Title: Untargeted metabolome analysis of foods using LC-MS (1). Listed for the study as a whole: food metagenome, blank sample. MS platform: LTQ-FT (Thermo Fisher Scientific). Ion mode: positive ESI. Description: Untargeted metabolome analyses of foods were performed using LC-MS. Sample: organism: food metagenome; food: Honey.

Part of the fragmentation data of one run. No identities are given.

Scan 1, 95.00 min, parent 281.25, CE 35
102.909 (17), 162.797 (20), 183.158 (15), 205.087 (30), 225.036 (20), 239.296 (100), 241.274 (18), 245.257 (60), 263.291 (42), 265.138 (16)

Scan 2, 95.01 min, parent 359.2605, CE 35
251.282 (24), 315.386 (3), 341.257 (100)

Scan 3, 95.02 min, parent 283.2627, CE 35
95.065 (7), 121.088 (7), 124.931 (6), 135.113 (16), 149.012 (20), 163.199 (11), 225.109 (11), 227.068 (10), 247.247 (60), 265.189 (100)

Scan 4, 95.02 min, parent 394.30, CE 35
237.203 (45), 250.290 (21), 289.283 (23), 327.239 (71), 345.146 (34), 352.040 (24), 359.054 (100), 363.318 (68), 375.772 (80), 377.375 (90)

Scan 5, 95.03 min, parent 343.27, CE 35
122.861 (5), 133.078 (3), 151.174 (4), 199.107 (5), 225.273 (2), 255.054 (5), 307.091 (4), 325.206 (100)

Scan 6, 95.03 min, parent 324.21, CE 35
211.971 (2), 268.171 (100)

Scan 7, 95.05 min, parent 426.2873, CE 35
163.035 (7), 281.224 (11), 339.318 (20), 357.048 (15), 390.349 (13), 391.089 (11), 395.859 (11), 408.141 (100), 409.196 (7), 411.930 (9)

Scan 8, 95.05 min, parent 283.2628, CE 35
95.059 (10), 114.983 (12), 135.115 (15), 165.082 (12), 222.980 (11), 224.944 (23), 239.124 (11), 247.233 (47), 265.223 (100), 266.244 (10)

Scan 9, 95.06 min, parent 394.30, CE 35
229.092 (74), 239.269 (26), 316.009 (58), 323.274 (21), 336.259 (42), 358.221 (36), 359.022 (67), 363.091 (37), 376.093 (100), 377.368 (21)

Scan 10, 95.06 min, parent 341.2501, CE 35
136.957 (3), 174.929 (3), 198.813 (2), 213.256 (2), 289.109 (5), 325.284 (100), 326.290 (6)

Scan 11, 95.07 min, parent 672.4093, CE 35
311.262 (4), 419.462 (6), 420.188 (4), 551.204 (15), 567.522 (3), 605.203 (4), 652.932 (3), 653.668 (15), 654.611 (27), 655.284 (100)

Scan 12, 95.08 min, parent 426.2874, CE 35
207.236 (14), 281.320 (17), 328.132 (7), 338.337 (10), 339.306 (20), 377.240 (9), 388.423 (7), 389.757 (8), 390.991 (11), 408.158 (100)

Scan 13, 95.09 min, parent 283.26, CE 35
94.946 (6), 109.080 (7), 121.123 (7), 135.121 (10), 149.061 (10), 151.077 (7), 163.091 (7), 165.067 (8), 224.989 (10), 265.202 (100)

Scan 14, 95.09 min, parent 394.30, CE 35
201.064 (27), 299.009 (18), 335.763 (17), 344.844 (39), 351.079 (16), 358.435 (31), 359.038 (33), 363.036 (21), 376.321 (100), 376.948 (28)

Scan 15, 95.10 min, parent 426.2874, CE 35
281.333 (6), 304.987 (5), 325.344 (5), 349.310 (4), 353.231 (6), 373.181 (15), 385.203 (4), 390.218 (4), 391.367 (35), 409.268 (100)

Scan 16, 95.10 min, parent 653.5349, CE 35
188.935 (11), 371.342 (13), 385.304 (16), 401.265 (28), 403.401 (9), 443.401 (27), 563.617 (19), 593.631 (8), 617.429 (9), 635.648 (100)

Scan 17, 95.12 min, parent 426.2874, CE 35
125.052 (10), 187.131 (19), 239.201 (17), 249.122 (16), 265.055 (27), 339.057 (9), 356.921 (41), 385.075 (12), 391.203 (15), 408.331 (100)

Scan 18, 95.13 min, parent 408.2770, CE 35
157.132 (25), 183.981 (18), 249.243 (20), 274.873 (27), 337.140 (29), 359.219 (45), 376.753 (36), 377.369 (33), 390.304 (100), 391.230 (19)

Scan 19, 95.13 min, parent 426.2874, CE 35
144.995 (8), 237.178 (8), 247.746 (11), 290.222 (6), 341.200 (9), 373.230 (18), 391.365 (15), 399.100 (8), 409.338 (100), 410.217 (7)

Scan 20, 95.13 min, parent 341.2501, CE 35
168.864 (3), 192.921 (2), 249.248 (4), 307.148 (3), 323.712 (3), 325.325 (100)

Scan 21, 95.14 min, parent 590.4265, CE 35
249.054 (3), 283.318 (3), 291.317 (3), 335.112 (4), 572.782 (21), 573.425 (100)

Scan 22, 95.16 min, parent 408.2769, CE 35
159.164 (17), 236.013 (23), 337.256 (27), 341.101 (34), 343.240 (24), 358.680 (50), 359.345 (59), 376.947 (44), 390.095 (100), 391.234 (18)

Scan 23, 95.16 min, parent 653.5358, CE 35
204.995 (19), 307.289 (6), 383.325 (17), 387.284 (16), 389.429 (15), 439.419 (34), 443.535 (18), 563.211 (8), 599.771 (16), 635.708 (100)

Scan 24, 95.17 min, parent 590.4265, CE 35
208.920 (4), 265.246 (6), 317.315 (3), 447.374 (3), 467.235 (4), 485.086 (6), 548.977 (2), 554.106 (3), 572.466 (17), 573.342 (100)

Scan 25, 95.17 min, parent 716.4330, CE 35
296.890 (4), 328.945 (5), 371.123 (7), 491.570 (3), 532.300 (9), 551.378 (13), 554.136 (8), 595.211 (18), 692.833 (4), 699.331 (100)

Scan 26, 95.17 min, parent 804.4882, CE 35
373.130 (15), 401.326 (9), 424.170 (26), 505.695 (7), 642.149 (19), 683.310 (10), 700.461 (9), 743.430 (9), 786.741 (12), 787.386 (100)

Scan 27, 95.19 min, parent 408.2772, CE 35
265.189 (16), 287.218 (17), 318.153 (10), 341.338 (11), 342.997 (18), 354.771 (22), 359.112 (30), 380.837 (11), 390.292 (100), 391.131 (17)

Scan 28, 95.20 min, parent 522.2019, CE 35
295.124 (51), 363.434 (51), 371.809 (32), 374.017 (15), 383.666 (14), 419.780 (26), 424.939 (51), 437.490 (28), 503.318 (45), 504.684 (100)

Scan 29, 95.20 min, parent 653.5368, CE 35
371.318 (5), 389.364 (13), 401.313 (6), 403.307 (9), 439.666 (9), 471.508 (7), 579.355 (6), 596.324 (5), 599.720 (6), 635.480 (100)

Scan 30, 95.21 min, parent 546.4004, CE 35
291.688 (2), 335.209 (3), 403.302 (3), 423.267 (3), 510.785 (3), 529.156 (100)

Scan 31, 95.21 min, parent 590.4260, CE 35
211.055 (4), 291.311 (6), 363.068 (4), 422.207 (3), 446.997 (3), 467.280 (7), 526.462 (3), 555.304 (4), 572.878 (50), 573.503 (100)

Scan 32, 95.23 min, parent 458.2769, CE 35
203.012 (16), 216.784 (11), 294.304 (11), 385.462 (11), 408.343 (18), 411.312 (12), 423.085 (11), 439.244 (21), 440.007 (100), 441.280 (44)

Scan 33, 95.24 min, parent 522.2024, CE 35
189.209 (51), 199.100 (34), 254.154 (25), 270.340 (23), 406.832 (19), 426.686 (51), 446.013 (21), 486.495 (28), 503.542 (57), 504.301 (100)

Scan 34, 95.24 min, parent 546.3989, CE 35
327.085 (4), 335.098 (8), 358.130 (3), 403.069 (3), 461.471 (5), 463.339 (3), 481.842 (4), 485.455 (3), 528.600 (35), 529.336 (100)

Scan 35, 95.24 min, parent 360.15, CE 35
186.896 (27), 197.250 (25), 210.040 (33), 221.044 (49), 248.060 (38), 272.040 (42), 323.350 (48), 325.000 (96), 341.312 (100), 342.319 (71)

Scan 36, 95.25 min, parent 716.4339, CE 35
492.429 (17), 549.506 (9), 595.519 (34), 652.595 (9), 661.991 (10), 670.072 (12), 681.171 (12), 697.567 (14), 699.031 (100), 699.700 (53)

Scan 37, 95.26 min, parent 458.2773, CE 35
187.076 (15), 219.245 (8), 343.359 (9), 387.190 (11), 391.346 (21), 411.919 (11), 417.679 (11), 427.171 (12), 440.123 (95), 441.292 (100)

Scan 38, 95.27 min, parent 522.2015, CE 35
239.202 (32), 350.165 (24), 371.372 (31), 405.434 (30), 407.242 (100), 459.201 (53), 462.436 (34), 476.276 (49), 477.039 (66), 504.272 (75)

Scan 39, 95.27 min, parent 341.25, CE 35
143.076 (11), 153.051 (4), 168.965 (8), 183.204 (3), 211.017 (4), 247.252 (8), 305.301 (7), 313.332 (2), 323.363 (100), 324.399 (2)

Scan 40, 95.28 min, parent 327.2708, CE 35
111.121 (3), 129.906 (4), 140.922 (6), 171.112 (3), 215.897 (3), 236.169 (3), 279.258 (19), 297.142 (18), 310.224 (100), 311.059 (8)

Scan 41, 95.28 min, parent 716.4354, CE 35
225.111 (4), 373.391 (3), 416.997 (4), 419.395 (4), 480.137 (3), 595.297 (14), 655.255 (3), 680.418 (4), 698.082 (3), 699.241 (100)

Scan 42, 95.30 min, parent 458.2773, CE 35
192.131 (7), 257.276 (10), 317.369 (11), 394.286 (7), 396.736 (17), 408.723 (13), 409.405 (23), 412.344 (14), 440.307 (82), 441.235 (100)

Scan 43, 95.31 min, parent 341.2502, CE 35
108.978 (7), 116.925 (7), 122.907 (8), 134.941 (11), 165.123 (8), 187.099 (8), 211.232 (13), 247.293 (18), 251.253 (10), 323.309 (100)

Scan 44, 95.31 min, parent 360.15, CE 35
177.217 (5), 247.192 (7), 248.261 (6), 251.309 (34), 252.314 (11), 265.301 (22), 288.858 (10), 324.974 (71), 341.273 (100), 342.236 (53)

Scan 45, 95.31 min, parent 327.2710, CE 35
111.018 (3), 214.140 (3), 227.011 (3), 228.130 (7), 279.176 (12), 282.145 (5), 297.171 (20), 299.907 (3), 310.218 (100), 311.243 (4)

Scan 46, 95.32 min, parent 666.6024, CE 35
235.076 (33), 344.271 (33), 503.527 (60), 525.340 (34), 541.005 (46), 606.311 (69), 617.540 (100), 631.282 (42), 648.442 (53), 649.549 (80)

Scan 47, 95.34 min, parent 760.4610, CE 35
253.063 (2), 295.049 (2), 438.985 (4), 507.342 (4), 523.331 (8), 611.104 (2), 699.373 (3), 741.793 (5), 742.595 (6), 743.364 (100)

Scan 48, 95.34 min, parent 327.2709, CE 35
155.168 (4), 228.163 (4), 268.245 (2), 279.140 (20), 282.151 (6), 292.264 (4), 297.144 (26), 300.148 (2), 310.232 (100), 311.181 (5)

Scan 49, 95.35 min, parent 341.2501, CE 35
131.060 (4), 142.869 (3), 149.010 (3), 159.017 (5), 169.054 (4), 211.142 (8), 229.083 (3), 295.362 (5), 305.207 (10), 323.308 (100)

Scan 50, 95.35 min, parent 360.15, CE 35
151.074 (4), 251.157 (28), 252.215 (19), 265.236 (12), 266.314 (7), 316.185 (5), 324.972 (34), 329.198 (6), 341.334 (100), 342.323 (68)

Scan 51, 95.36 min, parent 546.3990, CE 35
299.265 (2), 335.171 (2), 492.883 (4), 510.334 (2), 528.583 (22), 529.305 (100)

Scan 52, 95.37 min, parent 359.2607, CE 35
247.284 (8), 251.295 (53), 265.167 (13), 315.367 (4), 323.349 (4), 341.303 (100)

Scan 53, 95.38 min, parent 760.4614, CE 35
328.986 (7), 416.800 (5), 419.313 (4), 567.346 (18), 639.207 (10), 743.351 (100)

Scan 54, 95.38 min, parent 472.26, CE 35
134.956 (23), 138.874 (20), 378.745 (31), 387.069 (39), 389.177 (24), 409.468 (45), 419.342 (43), 440.973 (18), 453.689 (100), 454.496 (75)

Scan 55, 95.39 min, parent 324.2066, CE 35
212.148 (2), 268.158 (100), 306.249 (4)

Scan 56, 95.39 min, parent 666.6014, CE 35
251.254 (28), 299.274 (18), 341.803 (16), 362.191 (18), 433.315 (19), 531.464 (15), 617.251 (76), 631.570 (27), 648.549 (100), 649.910 (29)

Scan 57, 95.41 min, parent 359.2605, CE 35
233.276 (3), 247.215 (5), 265.276 (12), 315.318 (2), 323.170 (3), 341.341 (100)

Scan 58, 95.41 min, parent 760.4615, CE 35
410.987 (10), 507.416 (7), 533.336 (15), 551.400 (21), 591.156 (18), 639.388 (19), 651.348 (13), 725.332 (9), 728.916 (8), 743.363 (100)

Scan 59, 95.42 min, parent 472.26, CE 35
161.002 (17), 177.081 (19), 251.225 (18), 315.109 (35), 418.295 (18), 423.263 (16), 436.048 (18), 441.405 (29), 453.411 (26), 454.309 (100)

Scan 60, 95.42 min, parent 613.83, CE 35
269.136 (19), 282.170 (17), 356.079 (70), 357.122 (59), 358.008 (31), 377.946 (16), 508.803 (16), 567.518 (17), 568.235 (22), 596.398 (100)

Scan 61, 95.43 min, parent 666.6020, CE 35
200.936 (96), 321.166 (57), 334.191 (89), 503.206 (94), 514.519 (100), 553.293 (86), 556.866 (49), 562.190 (56), 577.769 (58), 649.496 (86)

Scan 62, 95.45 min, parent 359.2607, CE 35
233.058 (2), 247.240 (10), 251.304 (30), 265.278 (11), 315.333 (3), 341.282 (100)

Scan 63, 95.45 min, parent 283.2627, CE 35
94.998 (8), 121.034 (14), 149.114 (11), 151.092 (15), 165.078 (13), 167.187 (8), 225.232 (11), 247.266 (70), 265.263 (100), 278.869 (8)

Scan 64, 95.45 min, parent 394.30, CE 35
249.799 (19), 253.302 (12), 288.152 (14), 292.037 (10), 304.124 (16), 322.126 (19), 334.264 (14), 341.238 (20), 349.202 (13), 376.141 (100)

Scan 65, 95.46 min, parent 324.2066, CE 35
212.130 (3), 268.179 (100)

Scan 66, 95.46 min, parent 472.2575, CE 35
162.891 (16), 315.205 (13), 384.352 (16), 423.517 (22), 429.410 (9), 430.679 (12), 436.406 (28), 441.336 (45), 453.263 (17), 454.274 (100)

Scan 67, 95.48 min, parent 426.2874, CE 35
163.143 (16), 220.866 (10), 246.056 (10), 339.319 (26), 357.282 (10), 366.351 (14), 390.280 (11), 396.100 (12), 408.132 (100), 409.268 (21)

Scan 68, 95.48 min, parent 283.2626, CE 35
96.986 (6), 100.949 (8), 108.925 (7), 135.134 (14), 149.150 (13), 163.088 (6), 165.141 (6), 224.948 (6), 247.161 (48), 265.189 (100)

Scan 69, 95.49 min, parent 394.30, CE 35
129.158 (32), 181.129 (27), 216.857 (24), 232.151 (28), 280.185 (38), 292.296 (23), 350.205 (50), 359.176 (76), 376.202 (100), 377.132 (75)

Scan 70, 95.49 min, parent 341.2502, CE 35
249.258 (2), 301.307 (3), 307.303 (2), 324.152 (2), 325.264 (100)

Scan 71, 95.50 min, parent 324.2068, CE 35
212.115 (6), 268.128 (100)

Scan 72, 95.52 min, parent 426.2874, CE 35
147.058 (12), 173.191 (31), 185.037 (14), 262.802 (8), 357.385 (11), 378.359 (8), 381.700 (11), 390.215 (13), 406.371 (16), 408.328 (100)

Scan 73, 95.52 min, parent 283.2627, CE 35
100.936 (6), 109.054 (8), 110.949 (6), 121.071 (8), 135.158 (10), 137.103 (7), 225.229 (11), 239.252 (8), 247.213 (56), 265.203 (100)

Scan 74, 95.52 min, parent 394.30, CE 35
196.777 (12), 241.300 (28), 259.198 (12), 299.192 (16), 339.263 (15), 345.076 (21), 358.197 (29), 359.131 (20), 376.108 (100), 377.054 (43)

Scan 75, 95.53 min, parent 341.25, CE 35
108.925 (2), 161.192 (2), 185.115 (2), 247.273 (3), 249.168 (2), 307.385 (4), 325.218 (100), 326.170 (2)

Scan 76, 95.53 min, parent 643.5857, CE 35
198.046 (55), 231.052 (100), 280.132 (45), 413.167 (54), 435.264 (32), 449.350 (39), 464.107 (25), 568.621 (32), 624.899 (65), 625.962 (26)

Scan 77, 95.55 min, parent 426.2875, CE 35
229.188 (16), 281.233 (19), 313.294 (18), 361.405 (18), 362.368 (17), 368.188 (13), 390.860 (13), 395.382 (15), 406.451 (12), 408.181 (100)

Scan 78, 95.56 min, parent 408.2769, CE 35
254.234 (20), 264.913 (23), 270.807 (18), 341.275 (49), 358.969 (79), 362.215 (33), 373.168 (14), 374.207 (22), 390.253 (100), 391.183 (45)

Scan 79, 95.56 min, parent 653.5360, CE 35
389.343 (7), 415.374 (9), 445.071 (7), 513.410 (6), 521.632 (6), 540.768 (3), 564.857 (3), 599.676 (10), 625.417 (12), 635.544 (100)

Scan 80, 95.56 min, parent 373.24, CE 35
143.075 (9), 225.199 (7), 279.091 (8), 280.923 (27), 299.216 (7), 327.651 (10), 337.259 (12), 343.252 (6), 354.697 (31), 355.384 (100)

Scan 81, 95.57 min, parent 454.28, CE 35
161.112 (23), 215.252 (86), 241.201 (45), 294.204 (20), 366.289 (43), 377.184 (24), 405.474 (40), 419.118 (36), 436.084 (100), 436.895 (47)

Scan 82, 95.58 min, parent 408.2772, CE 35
117.039 (17), 223.077 (19), 229.167 (28), 237.039 (10), 245.127 (27), 294.061 (15), 319.033 (27), 372.052 (22), 389.944 (100), 390.845 (67)

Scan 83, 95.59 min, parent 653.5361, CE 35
265.109 (4), 383.199 (5), 387.344 (7), 389.220 (9), 439.744 (5), 455.807 (5), 567.435 (4), 599.742 (10), 635.514 (100), 637.178 (4)

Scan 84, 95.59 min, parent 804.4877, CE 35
308.981 (6), 362.210 (9), 416.831 (10), 524.423 (10), 593.136 (7), 665.458 (6), 675.189 (6), 681.410 (5), 683.367 (9), 787.355 (100)

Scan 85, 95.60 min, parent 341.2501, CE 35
111.103 (3), 159.112 (4), 240.283 (4), 249.221 (5), 294.058 (4), 325.382 (100)

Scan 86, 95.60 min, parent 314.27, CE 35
268.961 (4), 278.125 (5), 279.118 (3), 287.175 (6), 296.067 (19), 297.160 (100)

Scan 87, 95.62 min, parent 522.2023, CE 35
224.968 (35), 291.958 (40), 308.275 (24), 325.096 (46), 343.284 (60), 450.467 (27), 486.352 (73), 486.984 (30), 503.387 (29), 504.685 (100)

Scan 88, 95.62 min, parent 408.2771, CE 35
149.174 (14), 250.089 (19), 265.201 (29), 287.025 (18), 341.281 (31), 343.213 (13), 358.952 (91), 372.213 (22), 390.149 (100), 391.164 (35)

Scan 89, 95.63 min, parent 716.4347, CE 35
271.302 (4), 415.173 (4), 565.433 (7), 595.373 (11), 611.064 (4), 636.631 (4), 655.247 (4), 681.555 (7), 698.764 (24), 699.441 (100)

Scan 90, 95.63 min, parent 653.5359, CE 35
371.346 (9), 389.284 (7), 401.212 (5), 403.342 (7), 441.744 (4), 443.454 (11), 467.189 (5), 579.395 (4), 599.615 (17), 635.560 (100)

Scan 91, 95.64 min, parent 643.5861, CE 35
256.809 (28), 358.133 (40), 464.856 (34), 467.305 (21), 481.744 (43), 573.249 (33), 581.379 (52), 584.907 (19), 590.075 (16), 625.271 (100)

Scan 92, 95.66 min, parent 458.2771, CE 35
157.134 (5), 205.129 (8), 207.097 (5), 299.301 (6), 352.968 (12), 368.076 (8), 408.300 (5), 409.364 (5), 440.214 (51), 441.235 (100)

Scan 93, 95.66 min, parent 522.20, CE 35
332.292 (36), 358.132 (24), 438.992 (30), 472.439 (24), 477.158 (22), 486.665 (100), 487.344 (63), 491.491 (23), 503.893 (47), 504.775 (41)

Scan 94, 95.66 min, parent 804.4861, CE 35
311.054 (7), 373.034 (10), 463.137 (13), 551.262 (5), 611.378 (10), 624.485 (8), 700.317 (12), 744.584 (5), 770.755 (5), 787.281 (100)

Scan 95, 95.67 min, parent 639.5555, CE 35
201.201 (11), 257.203 (9), 269.145 (19), 370.994 (11), 389.223 (51), 409.476 (86), 511.673 (23), 603.369 (12), 621.590 (100)

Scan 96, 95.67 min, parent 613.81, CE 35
356.348 (37), 384.196 (33), 438.350 (63), 464.284 (76), 513.375 (42), 552.534 (45), 595.475 (100), 596.362 (84), 597.326 (27), 599.471 (65)

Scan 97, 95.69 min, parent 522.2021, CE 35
277.242 (39), 278.086 (67), 293.685 (38), 300.875 (56), 444.480 (37), 464.148 (75), 479.374 (69), 487.136 (69), 494.191 (40), 505.387 (100)

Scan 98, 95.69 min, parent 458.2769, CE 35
163.001 (2), 315.031 (7), 350.947 (2), 387.872 (4), 391.277 (3), 426.964 (10), 439.350 (6), 440.138 (8), 441.399 (100)

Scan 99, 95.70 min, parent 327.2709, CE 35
156.097 (4), 214.185 (4), 228.185 (6), 241.204 (3), 254.228 (4), 279.138 (20), 284.137 (4), 297.201 (23), 300.323 (3), 310.230 (100)

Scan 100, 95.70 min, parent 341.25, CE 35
123.078 (5), 130.886 (5), 143.046 (9), 158.930 (4), 168.954 (8), 187.026 (5), 247.266 (12), 271.035 (4), 305.190 (11), 323.356 (100)

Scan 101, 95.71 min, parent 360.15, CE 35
218.837 (7), 247.176 (13), 251.212 (30), 252.248 (23), 316.303 (5), 324.884 (48), 331.994 (6), 341.231 (100), 342.273 (82), 343.318 (9)

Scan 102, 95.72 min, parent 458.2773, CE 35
133.149 (3), 160.946 (5), 187.242 (4), 328.290 (5), 353.305 (4), 359.126 (6), 362.229 (4), 391.032 (4), 439.984 (35), 441.205 (100)

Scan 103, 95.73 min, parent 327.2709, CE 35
131.035 (3), 142.988 (3), 214.075 (2), 241.207 (4), 250.171 (4), 279.248 (24), 292.297 (3), 297.131 (25), 310.212 (100)

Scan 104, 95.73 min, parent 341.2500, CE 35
142.955 (8), 159.041 (5), 169.017 (8), 193.101 (5), 210.909 (7), 247.159 (6), 295.248 (7), 305.160 (8), 306.346 (7), 323.295 (100)

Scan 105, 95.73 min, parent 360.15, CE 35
247.279 (9), 251.280 (39), 252.229 (16), 265.292 (21), 269.114 (3), 288.789 (6), 306.857 (4), 324.878 (55), 341.312 (100), 342.279 (82)

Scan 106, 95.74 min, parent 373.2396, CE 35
157.005 (5), 173.004 (7), 211.133 (10), 259.046 (5), 279.231 (33), 281.237 (7), 324.058 (7), 326.958 (4), 355.249 (100), 356.366 (13)

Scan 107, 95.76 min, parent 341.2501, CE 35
142.931 (5), 148.947 (5), 169.083 (10), 173.087 (8), 187.104 (6), 191.048 (6), 295.268 (10), 323.374 (100), 324.912 (5), 332.992 (6)

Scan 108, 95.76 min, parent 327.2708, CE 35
214.218 (2), 222.118 (3), 228.180 (5), 250.148 (4), 279.060 (11), 285.174 (3), 292.318 (4), 297.066 (20), 310.251 (100), 311.275 (3)

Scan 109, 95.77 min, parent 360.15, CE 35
149.157 (6), 247.150 (10), 251.283 (35), 252.288 (10), 269.298 (6), 311.253 (7), 325.047 (45), 341.420 (100), 342.313 (67), 343.204 (6)

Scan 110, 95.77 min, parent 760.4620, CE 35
309.157 (5), 373.412 (9), 502.057 (5), 560.040 (9), 611.503 (6), 639.358 (34), 655.280 (6), 716.421 (6), 742.633 (13), 743.285 (100)

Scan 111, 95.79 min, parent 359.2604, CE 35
233.212 (5), 247.154 (7), 251.245 (31), 265.253 (13), 315.348 (3), 323.270 (3), 341.261 (100)

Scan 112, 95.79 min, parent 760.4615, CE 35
346.331 (7), 373.237 (16), 401.083 (11), 445.323 (4), 548.714 (7), 567.386 (6), 639.452 (5), 656.648 (6), 743.220 (100), 743.945 (5)

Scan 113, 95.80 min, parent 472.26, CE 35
169.109 (52), 315.120 (56), 369.369 (27), 379.868 (44), 411.999 (32), 418.514 (76), 426.266 (41), 436.506 (100), 441.025 (37), 453.844 (94)

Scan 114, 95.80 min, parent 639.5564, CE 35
367.400 (13), 370.069 (11), 389.198 (100), 437.440 (11), 556.128 (14), 577.426 (12), 581.695 (16), 612.001 (30), 621.337 (56), 621.985 (47)

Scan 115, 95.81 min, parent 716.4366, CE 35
373.204 (4), 463.209 (4), 548.908 (4), 595.264 (14), 596.874 (3), 612.329 (4), 679.848 (3), 680.774 (6), 698.223 (16), 699.313 (100)

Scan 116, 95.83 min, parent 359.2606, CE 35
247.234 (5), 251.280 (28), 315.253 (2), 341.335 (100)

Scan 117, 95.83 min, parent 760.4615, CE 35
373.211 (9), 505.231 (6), 639.358 (15), 655.125 (6), 699.346 (8), 700.763 (6), 714.835 (5), 725.219 (9), 742.649 (19), 743.346 (100)

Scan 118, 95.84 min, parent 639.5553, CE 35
265.251 (19), 343.205 (17), 372.390 (18), 387.056 (22), 389.384 (100), 499.209 (14), 603.702 (18), 611.793 (39), 621.342 (72), 625.843 (16)
